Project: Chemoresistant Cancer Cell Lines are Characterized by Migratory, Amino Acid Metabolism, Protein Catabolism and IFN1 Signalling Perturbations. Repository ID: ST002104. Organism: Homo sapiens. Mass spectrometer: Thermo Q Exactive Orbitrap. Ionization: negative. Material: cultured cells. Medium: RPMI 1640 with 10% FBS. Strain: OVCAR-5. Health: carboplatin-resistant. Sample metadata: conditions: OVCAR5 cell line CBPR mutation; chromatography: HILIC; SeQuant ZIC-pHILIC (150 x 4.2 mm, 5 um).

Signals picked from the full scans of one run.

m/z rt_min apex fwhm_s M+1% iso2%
205.7952 13.32 2.2e5 9 - -
323.0785 13.33 8.6e5 12 - -
344.1012 13.36 2.7e5 15 - -
240.9776 13.39 4.2e5 14 - -
205.8655 13.39 3.3e5 8 - -
277.9577 13.39 2.6e5 12 - -
107.9338 13.41 1.2e6 104 - -
280.9492 13.41 3.5e5 16 - -
290.0878 13.41 3.3e5 12 - -
203.8681 13.41 3.2e5 14 - -
145.0615 13.41 2.6e5 9 - -
253.0925 13.41 2.6e5 11 - -
866.3527 13.41 2.5e5 26 - -
279.9553 13.41 2.3e5 7 - -
339.0862 13.43 5.1e5 15 - -
421.0408 13.43 4.4e5 14 - -
102.0558 13.43 3.2e5 16 - -
285.0200 13.43 2.3e5 25 - -
276.9541 13.44 2.4e6 19 - -
87.0085 13.44 3.6e5 8 - -
278.9518 13.46 1.8e6 18 - -
186.9226 13.47 2.5e5 17 - -
360.1225 13.49 5.1e5 15 - -
381.1008 13.49 4.6e5 12 - -
345.1033 13.49 4.2e5 15 - -
379.5869 13.49 2.7e5 19 - -
242.0515 13.52 2.0e6 18 8 -
211.0011 13.52 3.1e5 13 - -
139.0011 13.52 2.7e5 16 - -
366.1083 13.53 1.3e6 16 - -
101.0242 13.53 1.1e6 17 - -
217.0294 13.53 7.5e5 12 - -
113.0242 13.55 2.5e6 19 8 -
215.0325 13.55 2.1e6 14 - -
143.0347 13.55 2.0e6 19 - -
119.0347 13.55 1.0e6 16 - -
759.1782 13.55 9.4e5 16 34 28
149.0453 13.55 8.9e5 19 - -
131.0348 13.55 8.6e5 18 - -
379.0854 13.55 7.2e5 17 - -
115.0034 13.55 2.5e5 17 - -
134.8758 13.55 2.3e5 9 - -
153.0167 13.56 2.5e6 19 - -
245.0275 13.56 8.8e5 18 - -
330.0800 13.56 3.8e5 13 - -
252.3880 13.56 3.0e5 19 - -
245.1251 13.56 2.6e5 10 - -
842.1641 13.58 7.8e5 12 - -
201.0377 13.58 7.7e5 19 - -
685.0853 13.58 5.5e5 16 - -
87.0084 13.59 4.7e5 15 - -
263.0380 13.59 2.8e5 20 - -
864.1455 13.59 2.6e5 11 - -
346.0552 13.61 2.5e5 13 - -
269.0874 13.61 2.4e5 14 - -
140.0714 13.62 3.4e5 9 - -
843.1671 13.62 3.1e5 12 - -
162.0487 13.62 2.3e5 22 - -
218.0489 13.64 3.9e5 12 - -
540.0516 13.65 2.5e6 15 26 -
562.0344 13.65 5.4e5 13 - -
684.0826 13.68 1.8e6 15 - -
724.0756 13.68 5.4e5 13 41 -
165.0189 13.68 2.9e5 44 - -
369.1203 13.74 1.6e6 11 13 -
368.1244 13.74 3.1e5 10 - -
205.7943 13.76 2.9e5 14 - -
203.7969 13.76 2.8e5 12 - -
217.0480 13.76 2.4e5 13 - -
134.8451 13.76 2.4e5 12 - -
307.8665 13.77 2.9e5 10 - -
280.9673 13.79 4.1e5 10 - -
407.6564 13.79 3.2e5 85 - -
121.0405 13.79 2.9e5 28 - -
276.7133 13.79 2.7e5 26 - -
254.9883 13.79 2.7e5 12 - -
176.8170 13.79 2.6e5 55 - -
219.0035 13.81 2.7e5 14 - -
267.7475 13.81 2.5e5 26 - -
256.0952 13.82 1.9e6 14 13 -
340.0771 13.82 1.0e6 13 - -
197.0216 13.82 8.7e5 12 - -
424.0595 13.82 5.9e5 12 - -
370.1411 13.82 3.9e5 7 - -
446.0415 13.82 3.6e5 13 - -
307.1142 13.82 2.3e5 18 - -
371.1360 13.84 1.9e6 9 13 -
192.9879 13.84 1.1e6 13 - -
402.0774 13.84 1.0e6 14 18 -
244.0583 13.84 7.2e5 34 - -
309.0180 13.84 4.1e5 13 - -
438.1736 13.84 2.6e5 7 - -
278.9698 13.85 4.8e5 12 - -
205.8652 13.85 4.1e5 12 - -
226.0482 13.85 3.1e5 13 - -
508.0415 13.85 2.4e5 12 - -
530.0234 13.85 2.3e5 13 - -
243.0458 13.87 1.2e6 15 - -
330.6621 13.87 8.0e5 18 36 -
205.8669 13.87 4.0e5 29 - -
328.6645 13.87 3.3e5 16 - -
207.0035 13.87 3.0e5 12 - -
362.0595 13.88 2.9e5 13 - -
214.9700 13.88 2.7e5 11 - -
334.6572 13.90 6.1e5 21 - -
203.8682 13.90 3.3e5 18 - -
161.8843 13.90 2.5e5 24 - -
336.6547 13.90 2.5e5 22 - -
238.7561 13.91 1.2e6 23 - -
332.6594 13.91 9.3e5 17 - -
490.5959 13.97 3.7e5 18 - -
319.6982 13.97 2.4e5 16 - -
212.8000 13.99 1.7e6 24 - -
205.8519 14.00 2.8e5 16 - -
214.7977 14.02 2.6e6 24 - -
216.7952 14.02 1.5e6 24 - -
559.8137 14.02 3.2e5 16 - -
134.8757 14.02 2.4e5 18 - -
219.1750 14.03 2.5e5 66 - -
99.0450 14.03 2.3e5 11 - -
218.7928 14.06 4.2e5 23 - -
146.9795 14.06 2.6e5 22 - -
282.0650 14.08 2.2e6 21 - -
367.8810 14.08 1.2e6 21 - -
98.9336 14.08 4.5e5 16 - -
389.8763 14.08 3.0e5 19 - -
336.8975 14.08 2.9e5 21 - -
176.0713 14.09 4.9e5 147 - -
314.8993 14.09 3.0e5 22 - -
218.0667 14.11 5.8e5 11 - -
203.8144 14.11 2.6e5 5 - -
304.0469 14.12 6.2e5 20 - -
339.0863 14.12 5.2e5 15 - -
930.6884 14.12 4.2e5 16 - -
96.9879 14.12 3.7e5 13 - -
94.9804 14.14 2.1e6 126 - -
824.7238 14.14 7.5e5 23 - -
202.8997 14.14 2.5e5 21 - -
195.0507 14.15 2.4e6 14 6 -
347.8853 14.15 1.9e6 22 - -
718.7598 14.15 4.8e5 22 - -
205.8120 14.15 2.7e5 8 - -
283.0683 14.15 2.7e5 21 - -
402.8714 14.15 2.2e5 21 - -
348.3874 14.17 2.9e5 18 - -
492.5936 14.18 3.4e5 49 - -
612.7951 14.20 1.2e6 25 - -
484.8495 14.23 1.2e6 25 - -
341.9783 14.23 9.4e5 12 - -
257.9968 14.23 4.1e5 15 - -
168.0276 14.23 3.2e5 16 - -
220.9018 14.23 3.2e5 22 - -
180.8127 14.23 2.3e5 18 - -
214.0331 14.25 2.3e6 15 - -
303.7649 14.25 1.4e6 10 - -
305.7629 14.25 8.7e5 9 - -
301.7668 14.25 8.2e5 13 - -
165.0402 14.25 6.7e5 11 - -
462.8677 14.25 4.7e5 18 - -
178.8149 14.25 4.5e5 24 - -
381.9717 14.25 3.4e5 6 - -
509.9448 14.25 3.2e5 7 - -
236.0150 14.25 2.7e5 15 - -
431.9174 14.25 2.3e5 12 - -
229.9350 14.26 7.5e5 25 - -
192.0253 14.26 6.9e5 15 - -
546.8216 14.26 5.4e5 21 - -
190.0094 14.26 5.2e5 14 - -
307.7607 14.26 2.9e5 20 - -
254.0255 14.28 1.3e6 14 - -
276.0073 14.28 6.1e5 15 - -
295.9734 14.28 2.2e5 13 - -
440.8595 14.29 2.0e6 21 - -
590.8131 14.29 3.4e5 7 - -
268.9240 14.31 2.1e6 23 - -
506.8311 14.31 1.6e6 26 - -
356.9035 14.31 1.6e6 22 - -
310.1130 14.31 1.2e6 8 21 -
250.9394 14.31 9.2e5 26 - -
150.0169 14.31 4.4e5 15 - -
242.0515 14.31 3.7e5 11 - -
367.1047 14.32 2.3e6 14 13 -
145.9834 14.32 1.5e6 35 - -
440.8862 14.32 1.0e6 25 - -
128.0350 14.32 7.3e5 25 - -
366.1084 14.32 5.5e5 15 - -
283.1019 14.32 3.1e5 9 - -
429.9189 14.32 2.5e5 14 - -
378.8853 14.34 1.2e6 25 - -
131.0348 14.34 8.7e5 16 - -
553.9118 14.34 6.3e5 14 - -
469.9346 14.34 5.4e5 9 - -
268.9631 14.34 3.4e5 7 - -
142.0200 14.34 2.9e5 19 - -
168.9726 14.34 2.8e5 20 - -
193.0398 14.34 2.5e5 8 - -
228.9557 14.35 1.1e6 34 - -
224.9990 14.35 8.5e5 13 - -
447.9534 14.35 8.1e5 8 - -
320.0089 14.35 5.9e5 12 - -
